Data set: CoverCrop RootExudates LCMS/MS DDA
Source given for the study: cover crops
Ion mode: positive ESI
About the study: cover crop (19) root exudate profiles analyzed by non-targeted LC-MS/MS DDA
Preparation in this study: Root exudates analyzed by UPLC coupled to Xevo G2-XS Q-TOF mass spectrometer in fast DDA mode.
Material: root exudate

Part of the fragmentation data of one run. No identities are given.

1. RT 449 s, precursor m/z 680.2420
mz,intensity
471.1623,100
265.1075,98
207.0712,88
645.2499,63
587.1784,56
401.1594,53
335.1758,50
628.2111,46
413.1255,44
650.2066,42
627.2133,41
472.2184,38
244.1235,36
321.1495,35
395.1077,35
472.1781,35
516.1567,34
157.0534,33
640.3080,33
221.1174,32
355.0886,31
293.1779,28

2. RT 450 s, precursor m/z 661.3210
mz,intensity
265.1128,100
265.1020,90
207.0637,76
215.0920,53
207.0752,34
574.3318,25
503.6783,24
637.3148,22
335.4061,21
393.7304,21
627.3574,21
157.0445,20
245.1726,20
627.1921,20
390.1733,19
500.2238,19
381.2139,18
632.3632,18
149.0210,17
388.2315,17
471.0494,17
215.1016,17

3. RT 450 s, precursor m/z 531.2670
mz,intensity
263.1283,100
451.2997,60
386.2440,56
165.0950,45
451.6973,45
139.1175,43
190.0719,42
283.2470,41
447.2743,36
175.1183,34
422.2326,33
345.1567,32
445.2119,32
401.1116,31
324.1157,29
147.0822,29
265.1090,28
418.2882,28
435.1210,27
380.6816,27
149.0201,26
277.1104,26

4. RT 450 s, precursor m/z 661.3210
mz,intensity
661.3284,100
265.1089,32
207.0641,19
471.1695,10
285.2660,7
366.1134,7
433.1565,6
547.1941,6
207.0768,6
539.1248,6
627.2194,5
149.0227,5
189.0544,5
644.3215,5
617.3469,5
613.1208,5
652.3099,4
407.0009,4
579.0837,4
375.0808,4
215.0916,4
502.2580,4

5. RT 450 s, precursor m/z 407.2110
mz,intensity
331.1252,100
347.1879,81
333.1665,63
366.1964,63
163.1234,60
315.1771,60
277.1208,59
197.0536,57
209.1260,55
262.1822,54
361.2202,52
149.0277,49
179.0442,47
195.0630,46
264.1325,46
129.0698,45
237.1192,45
318.2421,45
77.0392,44
195.0839,44
136.1177,43
193.0845,43

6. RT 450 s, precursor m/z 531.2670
mz,intensity
207.0664,100
121.1035,85
470.3286,70
307.1755,65
263.1250,64
276.7359,55
229.1413,55
261.1084,48
507.2980,46
263.1038,45
359.1537,37
217.1226,34
265.1085,33
300.0716,32
373.2039,32
442.2640,32
117.0939,28
311.1661,27
349.1951,27
487.3282,27
495.9742,27
201.0619,26

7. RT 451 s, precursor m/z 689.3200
mz,intensity
689.3246,100
588.7518,40
576.7363,38
447.2079,26
591.1836,25
503.1987,23
141.0904,19
355.1929,18
554.7311,18
654.2682,17
434.0419,17
671.3405,16
161.1217,16
539.3453,16
411.1697,15
427.1355,14
575.2152,14
177.1148,14
231.0616,14
539.7681,14
653.3901,14
152.0450,13

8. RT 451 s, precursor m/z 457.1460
mz,intensity
351.1449,100
274.1901,82
265.1123,71
307.1545,53
439.2237,34
149.0236,32
275.1989,32
116.0389,30
274.1997,21
249.1012,21
307.1728,20
315.0966,18
439.3201,18
354.1829,17
417.1878,17
207.0636,16
177.0888,15
376.1953,15
207.0720,15
398.1815,15
417.2031,14
439.2664,14

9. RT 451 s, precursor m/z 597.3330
mz,intensity
207.0728,100
265.1022,99
548.7240,97
500.1892,96
265.1113,92
393.2152,77
581.3105,77
152.1231,74
486.7695,72
542.2866,72
480.3011,68
565.3503,63
457.2208,60
319.2338,57
407.1956,57
477.2228,57
557.1693,57
559.2710,57
315.1393,56
516.3065,54
199.0962,53
263.0263,53

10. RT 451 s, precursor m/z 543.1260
mz,intensity
439.1259,100
149.0266,45
471.3620,44
243.1501,41
361.8051,41
220.1408,38
503.2057,36
497.2211,35
190.0946,33
460.2601,33
203.0801,31
114.0893,29
171.1111,29
211.1515,29
284.1434,28
336.1418,28
332.1859,26
462.1532,26
371.4146,25
485.2714,25
297.1671,23
235.1399,21

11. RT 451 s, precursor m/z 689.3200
mz,intensity
614.2119,100
193.1349,86
207.0711,80
591.1741,77
210.1201,72
671.3627,65
689.3257,65
592.4031,63
673.2052,58
295.1180,57
630.0444,57
460.2359,53
414.3189,47
513.2157,47
435.8693,46
676.0561,46
189.1333,44
559.0495,42
588.3510,42
395.7629,41
479.2392,41
275.1115,40

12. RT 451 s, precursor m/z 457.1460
mz,intensity
274.1945,100
351.1493,51
275.1983,19
265.1143,17
307.1554,17
265.1001,16
401.2316,14
351.1322,13
417.1499,12
421.2674,10
417.1816,9
376.1859,9
226.1499,8
352.1666,8
439.2498,8
207.0662,8
247.0979,7
126.0726,7
245.1108,7
296.1716,7
416.2001,7
440.2566,7

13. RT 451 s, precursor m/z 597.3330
mz,intensity
597.3290,100
332.2585,13
463.2024,12
411.1955,11
333.0994,8
99.0493,8
482.1542,7
375.2416,7
400.3218,7
239.0050,7
526.1326,7
557.1691,7
225.0765,7
553.2318,7
499.8802,6
545.2825,6
566.1742,6
311.0731,6
538.2839,6
157.0392,6
449.2499,6
431.2523,5

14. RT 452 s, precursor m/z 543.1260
mz,intensity
439.1165,100
243.1410,77
439.1315,66
321.1502,65
378.1222,52
125.0666,49
253.0381,49
253.0608,48
228.1121,45
265.1424,42
370.2735,42
304.1974,40
343.1960,40
477.8555,40
393.2185,38
207.0570,36
207.0682,36
296.1801,36
444.0130,36
534.2653,36
215.0646,35
229.1076,35

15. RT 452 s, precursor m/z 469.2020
mz,intensity
429.1934,100
461.3071,88
144.0484,66
211.1160,66
429.1772,66
119.0917,64
295.1480,57
195.1009,54
312.1164,54
428.1976,51
133.1089,50
248.1795,50
389.2014,50
356.1783,48
149.0290,46
288.2043,46
241.2010,45
311.1069,43
372.1764,43
285.1610,38
304.7606,38
429.0963,38

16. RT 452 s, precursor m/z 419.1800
mz,intensity
375.2523,100
361.1822,84
359.2116,82
378.1986,75
345.1788,69
207.0679,68
266.1508,68
219.1408,65
309.2034,57
359.1868,55
237.0496,50
323.1578,46
277.0753,42
330.1846,42
379.1749,42
249.0806,41
317.2197,41
374.2027,40
378.2364,40
259.0172,39
379.0823,39
179.0964,38

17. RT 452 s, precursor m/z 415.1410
mz,intensity
289.0682,100
372.2714,72
375.2004,72
259.0866,53
385.2140,50
123.1211,48
125.0762,36
179.1385,35
328.1937,32
369.1540,31
141.0454,28
144.9968,28
213.1093,27
307.1494,27
315.1939,27
113.9867,24
223.2023,24
301.1267,24
302.1129,24
228.1251,22
234.0148,22
287.1620,22

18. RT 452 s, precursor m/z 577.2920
mz,intensity
207.0705,100
536.2618,83
229.1090,82
161.1456,78
508.5336,70
559.2800,68
149.0259,56
263.1345,47
549.2963,47
130.0324,46
307.1594,44
377.1395,40
336.0822,39
415.2621,37
536.1917,37
360.1874,36
253.1086,36
252.9619,35
279.2104,35
415.2326,35
206.0902,34
299.1851,33

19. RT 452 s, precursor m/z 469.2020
mz,intensity
345.1875,100
425.2244,87
265.1089,67
433.2164,60
429.1934,60
292.0762,58
283.1747,53
265.0993,52
293.1156,51
449.6937,51
163.0822,47
277.0285,47
114.1315,45
321.0809,45
186.0486,44
336.1403,44
277.1946,42
434.2446,42
451.3087,42
419.2435,41
225.1197,40
342.2068,38

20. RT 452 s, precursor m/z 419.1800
mz,intensity
401.2371,100
364.9821,80
161.1396,74
280.1187,72
419.1776,67
273.1462,66
401.2107,65
207.0645,62
237.0530,59
204.0597,53
222.0933,51
235.1922,50
361.1903,48
373.1938,48
392.2599,46
289.1391,45
138.0916,43
219.0772,41
359.1793,41
135.1125,39
163.0439,39
341.2027,39

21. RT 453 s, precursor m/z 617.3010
mz,intensity
207.0692,100
393.1879,100
445.6650,94
605.3555,90
537.1337,86
295.1685,80
459.1884,76
554.2781,76
585.3168,76
577.2643,68
402.2131,63
189.0552,58
345.6732,55
373.1281,52
247.1367,48
265.1425,48
331.1919,48
403.7129,46
247.0947,45
595.3085,45
99.9878,42
262.1059,42

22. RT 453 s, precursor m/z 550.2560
mz,intensity
229.0486,100
198.0906,93
266.1188,88
495.2992,82
310.1388,75
391.1862,72
480.4528,63
533.2921,63
517.8961,58
307.1557,57
534.0984,56
529.3051,51
388.2162,49
509.3745,47
149.0942,45
383.2047,45
442.2646,41
503.0454,41
359.1252,39
394.1165,39
460.1497,39
506.2886,39

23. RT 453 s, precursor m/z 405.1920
mz,intensity
331.2024,100
247.1004,77
191.1163,77
341.2012,65
162.0933,60
149.0349,60
288.1639,58
249.1105,57
365.1969,57
113.0592,56
194.0985,54
94.0403,50
289.1327,50
323.1545,50
277.1408,45
272.1668,44
274.0192,44
387.2182,43
389.1837,43
308.1482,42
361.2482,42
180.0752,37

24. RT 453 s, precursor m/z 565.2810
mz,intensity
325.2141,100
301.0865,94
147.1220,83
207.0648,70
390.2460,50
524.2750,48
536.2715,44
429.1956,41
107.0905,40
333.1373,40
358.1468,40
422.2146,38
519.3011,38
420.1495,37
403.2454,36
263.1295,34
547.3441,34
478.2590,32
521.2667,32
553.4503,32
129.0549,31
186.1391,31

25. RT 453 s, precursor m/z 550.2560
mz,intensity
209.1166,100
394.2087,91
532.3005,83
225.0833,59
391.2401,53
410.1935,50
541.2863,50
149.0249,48
428.8569,46
395.1588,41
465.2458,37
506.2629,37
247.1028,35
267.0756,35
309.0957,35
357.1924,34
533.2402,34
261.1648,33
362.1999,33
313.1399,32
346.2061,31
388.2148,31

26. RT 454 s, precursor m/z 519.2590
mz,intensity
437.1805,100
502.2161,89
373.1403,86
210.1628,83
307.1144,82
365.1654,79
473.2615,69
180.0965,58
402.2236,58
429.9669,56
491.3055,56
219.1694,55
256.0976,54
441.2796,54
135.0780,52
417.2310,52
114.0907,51
275.1208,49
475.2380,49
477.9657,49
191.1103,48
501.2758,48

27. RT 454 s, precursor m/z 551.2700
mz,intensity
551.2693,100
238.1086,32
464.3480,22
475.2797,20
138.1064,16
320.1643,16
493.0845,14
225.1195,14
535.2770,13
309.2653,13
318.2158,13
199.1084,13
109.0643,12
265.1060,12
370.3630,12
327.1262,11
402.1845,11
469.0923,11
469.2430,11
353.1148,11
387.0439,10
133.1064,10

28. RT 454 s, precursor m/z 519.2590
mz,intensity
229.1266,100
251.0934,77
275.1147,73
274.1110,71
107.0879,63
339.1182,61
502.1805,59
151.0964,58
129.0778,53
438.1149,52
363.7686,48
266.1077,47
459.2456,47
291.1286,46
133.0608,45
445.2202,45
311.1183,43
479.2099,42
292.1700,39
389.1942,39
255.1564,37
303.1228,36

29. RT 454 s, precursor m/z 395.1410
mz,intensity
209.0804,100
291.8458,99
149.0232,74
149.0847,65
130.0262,64
217.0667,64
279.1185,62
335.2577,59
190.1576,58
189.1634,57
313.1036,57
321.0972,57
377.1942,54
173.0925,52
333.2495,52
299.2136,48
133.0904,45
173.1009,44
93.0718,43
136.1279,43
215.1760,43
277.2149,43

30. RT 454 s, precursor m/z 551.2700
mz,intensity
551.2775,100
170.1332,9
207.0694,7
327.1219,7
299.1787,6
489.3254,5
491.2663,5
248.0714,5
383.1585,5
254.2219,4
307.1443,4
276.2192,4
339.1229,4
245.1803,4
294.2026,4
402.7982,4
147.1185,4
534.1848,4
425.2698,4
190.0578,3
252.1217,3
457.2200,3

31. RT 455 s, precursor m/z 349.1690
mz,intensity
291.1559,100
291.1675,35
193.0836,35
290.1521,17
349.1664,11
113.0663,11
163.0780,11
183.1288,11
332.2400,11
159.0814,8
137.0243,8
163.1009,7
268.1131,7
154.9651,7
203.1039,7
289.1844,7
273.1401,7
111.0860,7
166.1196,7
331.1905,7
196.0601,6
201.1319,6

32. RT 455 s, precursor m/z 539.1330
mz,intensity
265.1096,100
453.1196,24
149.0224,19
454.1181,17
293.0987,12
247.0774,10
266.1141,10
305.1042,9
193.1290,9
275.0589,9
251.0977,8
87.0476,7
301.1115,7
459.1526,7
281.1476,7
335.2046,7
205.1229,7
356.1442,7
217.1036,7
521.2917,7
150.0248,6
479.2970,6

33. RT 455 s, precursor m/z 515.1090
mz,intensity
229.0469,100
207.0611,28
207.0705,26
149.0250,22
443.3545,14
443.2066,11
303.2095,9
309.1162,8
462.3707,8
158.0592,7
397.3242,7
432.1914,7
133.0848,7
307.1192,7
383.1767,7
269.1285,7
247.0597,7
327.1366,7
311.1966,7
230.0454,6
100.1148,6
323.1586,6

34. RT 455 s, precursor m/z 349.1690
mz,intensity
291.1593,100
291.1708,41
193.0853,39
149.0259,19
331.1890,18
249.1436,17
267.1326,16
163.0738,13
286.1449,11
273.1496,10
292.1562,8
123.0460,8
194.0886,8
276.1429,7
272.1983,7
99.0434,7
157.0700,7
183.1011,7
203.0727,7
180.1439,6
169.1005,6
196.1363,6

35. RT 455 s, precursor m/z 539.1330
mz,intensity
265.1077,100
207.0674,23
293.1068,10
315.1328,10
301.1170,9
207.0581,9
235.1388,9
486.3715,8
185.1057,8
281.0932,8
83.0508,8
247.0728,8
274.1844,7
454.1181,7
181.0481,7
291.0779,7
453.1249,6
87.0463,6
189.0612,6
521.3012,6
522.2204,6
155.0699,5

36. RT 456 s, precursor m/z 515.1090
mz,intensity
229.0524,100
207.0634,72
229.0433,61
265.1113,35
350.1750,29
149.0278,28
207.0769,24
433.0137,22
392.2763,21
507.7905,20
395.0762,20
344.1724,19
171.0084,18
317.1092,17
361.2112,17
189.0213,15
269.0871,15
434.1720,14
399.1447,13
399.2081,13
406.1777,13
100.1091,12

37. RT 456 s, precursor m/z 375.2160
mz,intensity
113.0171,100
195.0966,58
293.1623,55
167.0624,46
293.1843,38
237.1136,27
168.0716,27
249.1368,26
235.1413,24
125.0463,22
250.1490,20
114.0250,19
119.0894,19
235.1741,19
125.0386,18
183.0898,18
293.2381,16
234.1213,16
161.1328,16
135.1189,15
249.1456,15
150.0329,14

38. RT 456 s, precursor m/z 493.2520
mz,intensity
453.1884,100
453.1744,27
155.1486,24
449.2563,24
476.2719,18
393.1192,16
475.2859,16
412.0841,16
305.1378,15
452.1811,13
114.0938,13
444.2278,13
199.0971,12
188.1577,11
241.1124,11
265.1060,11
359.7839,11
207.0662,11
431.2902,10
270.1646,10
391.1769,10
406.1077,10

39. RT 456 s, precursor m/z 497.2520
mz,intensity
497.2451,100
239.0950,18
435.3340,16
228.1678,15
325.1302,15
456.1791,13
271.1648,13
392.1220,12
329.1400,11
123.0537,11
233.1585,10
287.0788,10
480.2281,10
184.1745,10
307.0682,10
393.2304,9
426.1951,9
438.0978,9
219.1514,9
378.0865,8
257.2306,8
336.1290,8

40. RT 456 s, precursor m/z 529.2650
mz,intensity
529.2707,100
265.1055,25
207.0679,23
149.0307,12
207.0954,10
235.1855,10
189.1331,10
266.0352,10
125.0638,9
202.1722,9
305.1348,9
137.1001,7
268.1448,6
346.1706,6
440.2345,6
494.5317,6
109.0986,6
373.9150,6
415.2220,6
520.7787,6
373.2285,6
442.1570,6

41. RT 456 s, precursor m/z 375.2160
mz,intensity
293.1758,100
113.0192,82
167.0658,77
375.2121,37
157.1007,27
199.1624,27
264.0584,25
135.1239,24
293.1584,23
316.2375,22
162.0418,18
195.0904,18
277.1487,17
145.1036,16
275.0995,16
348.2518,16
319.1842,15
300.1759,14
107.0359,14
195.0989,14
179.0859,13
108.0784,13

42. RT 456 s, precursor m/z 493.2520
mz,intensity
453.1823,100
310.2784,65
428.2474,50
430.8331,50
453.1995,44
164.0917,38
435.1771,38
296.1509,34
349.1731,33
261.0934,30
183.0765,26
127.1172,26
433.1437,25
135.0861,24
269.1641,24
352.1450,24
401.8148,24
91.0589,23
223.1077,23
457.2441,23
151.0438,20
329.2120,20

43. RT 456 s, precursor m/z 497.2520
mz,intensity
135.1243,100
414.3571,96
198.0598,75
312.2022,75
259.1895,68
397.0978,68
275.1182,64
266.1205,61
149.0240,57
243.0756,57
301.0868,57
268.1381,56
247.1035,54
393.1792,54
115.0794,51
290.1172,51
395.1678,49
289.0952,47
338.1736,47
204.1086,46
231.1384,46
275.1720,46

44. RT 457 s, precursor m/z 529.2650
mz,intensity
363.1920,100
207.0712,93
149.0229,83
229.0648,50
423.2429,48
144.0774,47
227.1976,47
397.2430,43
486.1821,43
218.0131,42
472.2031,39
99.8873,37
462.7187,37
117.0753,35
412.2207,35
511.2290,35
157.0871,34
232.1138,34
189.1261,33
307.1320,33
408.1725,33
297.0328,32

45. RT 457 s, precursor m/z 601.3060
mz,intensity
601.3129,100
453.1194,12
416.2394,10
320.1708,9
292.0257,7
89.0595,7
229.0476,6
489.1126,6
478.7602,6
265.1059,5
149.0285,5
357.2284,5
201.2115,5
133.0893,4
552.4902,4
572.8053,4
585.2740,4
584.4194,4
71.0560,4
547.3139,4
555.2320,4
595.4712,4

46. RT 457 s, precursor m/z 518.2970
mz,intensity
518.3002,100
247.1047,84
294.1043,51
255.1469,49
413.2233,49
103.0389,45
131.0710,41
188.1126,40
295.1915,40
307.1863,35
245.1505,35
381.2285,33
114.0920,32
114.1028,32
319.1212,32
291.1450,31
373.0702,31
501.2776,30
265.1142,29
271.1207,28
372.2726,28
427.2285,27

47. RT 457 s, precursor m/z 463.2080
mz,intensity
263.1284,100
416.2414,32
463.2012,32
236.1685,31
217.1148,29
160.0816,27
445.2549,25
301.1771,25
403.2401,24
178.1249,22
274.1671,21
223.0481,18
403.2077,18
225.0005,18
191.1433,17
418.2347,17
293.1358,16
335.1768,16
264.1320,16
210.1128,15
161.0561,15
253.0610,15

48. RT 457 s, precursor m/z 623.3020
mz,intensity
623.3073,100
292.9431,12
516.1653,11
349.1820,11
207.0754,9
557.1741,9
448.9056,9
317.1604,8
368.7925,8
525.3364,8
221.0800,8
604.4515,8
275.0671,7
305.1599,7
314.1909,7
564.3336,7
400.1536,7
607.8276,7
483.0622,7
515.2789,7
603.3632,7
449.2677,6

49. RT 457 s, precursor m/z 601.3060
mz,intensity
259.1635,100
453.1164,74
592.3005,72
201.0969,68
431.1097,65
330.0953,63
125.0983,49
572.3155,48
491.1667,45
515.7334,45
327.1552,44
563.0112,43
314.6919,41
307.1236,40
265.1046,38
540.2566,38
177.0902,36
317.1592,36
305.1011,35
572.2933,34
466.3605,33
395.0644,33

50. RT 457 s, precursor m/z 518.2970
mz,intensity
518.3014,100
295.1950,74
413.2157,74
131.0695,63
207.0634,52
194.1234,49
428.2399,47
133.0872,46
147.0692,39
103.0363,38
133.0810,37
249.1514,37
394.1803,37
113.0700,35
191.0913,35
217.1557,32
440.3800,32
395.1581,31
420.2477,29
427.2291,28
191.0630,27
414.2190,27

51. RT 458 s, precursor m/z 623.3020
mz,intensity
365.2169,100
256.1062,97
232.0530,95
207.0710,92
494.2928,89
109.0815,88
537.2101,88
324.1541,86
606.2845,83
221.1183,80
415.2375,80
372.2092,74
446.2728,69
545.2744,68
89.0581,63
265.1076,63
296.1660,63
376.0780,62
614.8150,62
390.1077,60
449.1436,58
521.2559,58

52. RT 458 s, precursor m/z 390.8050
mz,intensity
351.2064,100
191.1129,35
251.1288,30
223.1391,18
163.1175,17
191.1019,11
328.2199,9
213.1987,8
138.1263,8
267.1900,7
333.1237,7
114.0962,7
109.0675,6
88.1158,6
333.2055,6
182.0914,6
193.1277,6
191.0955,6
266.2322,5
266.2128,5
380.2892,5
114.0884,5

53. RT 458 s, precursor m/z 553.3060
mz,intensity
315.1338,100
261.0835,56
457.2187,42
412.2261,33
478.2668,32
281.1182,31
249.1191,28
427.2087,24
259.1348,23
369.8343,23
425.1799,22
316.1291,21
504.3425,21
122.0651,21
372.0949,21
509.1974,21
237.0844,20
240.1241,20
255.1327,20
489.2372,20
207.0979,20
387.2343,20

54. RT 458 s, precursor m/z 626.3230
mz,intensity
207.0807,100
215.0871,76
265.1090,67
395.1090,66
453.2608,63
609.3356,63
153.1004,58
267.0870,51
412.1055,49
247.0905,48
256.1526,45
458.2346,43
237.1109,42
530.1462,42
247.1045,42
323.1580,41
539.3579,41
598.2736,41
176.1116,40
219.1599,40
562.2208,39
219.1098,38

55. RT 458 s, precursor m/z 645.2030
mz,intensity
207.0624,100
585.2394,67
471.1672,64
447.2600,56
215.0941,45
486.2694,43
413.1214,39
523.9807,39
265.1760,35
468.0952,35
541.1831,32
265.1168,31
616.8160,31
375.2870,30
603.0196,30
522.1678,30
596.6784,29
194.0912,28
133.0864,27
615.8204,27
229.1709,27
355.0822,27

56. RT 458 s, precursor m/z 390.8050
mz,intensity
351.2024,100
251.1341,37
166.1221,35
191.1094,20
303.2339,13
182.1656,12
219.1015,12
350.1692,11
210.1116,11
373.2379,10
223.1331,9
291.1200,9
327.2802,8
213.1113,8
163.1109,8
205.1233,7
269.0545,7
329.2451,7
309.1415,7
277.1820,7
100.1088,7
163.1047,7

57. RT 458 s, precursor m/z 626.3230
mz,intensity
604.2620,100
596.1684,81
617.3533,80
563.8857,79
291.2043,64
293.1846,61
597.3323,59
161.0656,55
253.9815,52
277.0776,50
340.2341,49
592.3236,49
608.6455,49
597.8221,45
246.1597,40
422.1047,37
558.3700,37
609.3660,37
497.8008,36
617.8055,35
556.2766,34
573.2644,33

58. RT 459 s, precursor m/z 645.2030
mz,intensity
265.1140,100
207.0674,74
485.1857,53
241.1450,51
229.0483,49
471.1577,48
509.3384,47
189.0548,46
483.2664,43
457.1520,43
72.0491,42
207.0601,41
558.8508,37
347.1514,34
617.3135,31
511.1224,31
168.1084,30
217.1243,30
413.1228,30
157.0533,27
355.0722,26
89.0656,26

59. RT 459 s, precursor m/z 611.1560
mz,intensity
265.1100,100
471.1668,98
453.1124,64
489.2491,47
265.0924,26
133.0844,23
553.1018,22
530.2300,20
392.2351,20
437.2335,19
472.1812,18
266.1154,18
420.2112,17
387.1162,16
593.2136,16
149.0167,14
413.2185,14
340.1348,14
365.1172,14
296.1740,13
437.2117,13
565.2280,13

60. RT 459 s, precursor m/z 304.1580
mz,intensity
248.1319,100
248.1215,40
149.1021,28
221.1339,27
276.1487,26
235.0686,22
123.9806,20
247.1354,20
164.1090,17
165.0332,16
222.1333,16
235.1322,16
163.0780,15
151.9234,14
189.0777,14
135.1173,13
275.0923,12
135.0788,12
258.1591,12
276.1923,12
107.0881,11
261.1581,11

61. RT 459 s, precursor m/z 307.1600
mz,intensity
91.0549,100
142.0560,95
154.0812,93
205.1345,93
138.0535,80
266.1383,77
203.0780,71
226.1661,71
109.0639,70
130.0756,61
204.9713,61
206.1051,61
219.1120,61
179.0749,59
184.8939,55
264.1910,54
273.0822,54
123.1147,52
193.1037,50
135.0752,48
147.1216,48
218.1198,48

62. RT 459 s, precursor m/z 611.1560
mz,intensity
265.1096,100
453.1113,77
471.1632,67
423.1912,46
417.0947,27
472.1628,23
566.3250,20
396.1255,20
424.2022,19
207.0645,18
229.0345,17
423.2129,16
463.1420,15
223.1045,15
575.2524,15
247.1078,14
424.9791,14
503.2396,14
472.1875,14
435.1788,13
266.1084,13
443.0974,13

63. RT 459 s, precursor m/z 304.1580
mz,intensity
248.1286,100
263.1433,20
150.1370,17
203.0879,13
222.1647,12
194.1126,11
245.1552,11
262.2113,10
171.0492,10
192.1493,9
220.1283,9
288.1358,9
261.1488,9
263.1626,8
222.1396,8
140.0613,8
143.0727,7
230.1127,7
287.2576,7
81.0704,7
173.1392,7
287.2252,7
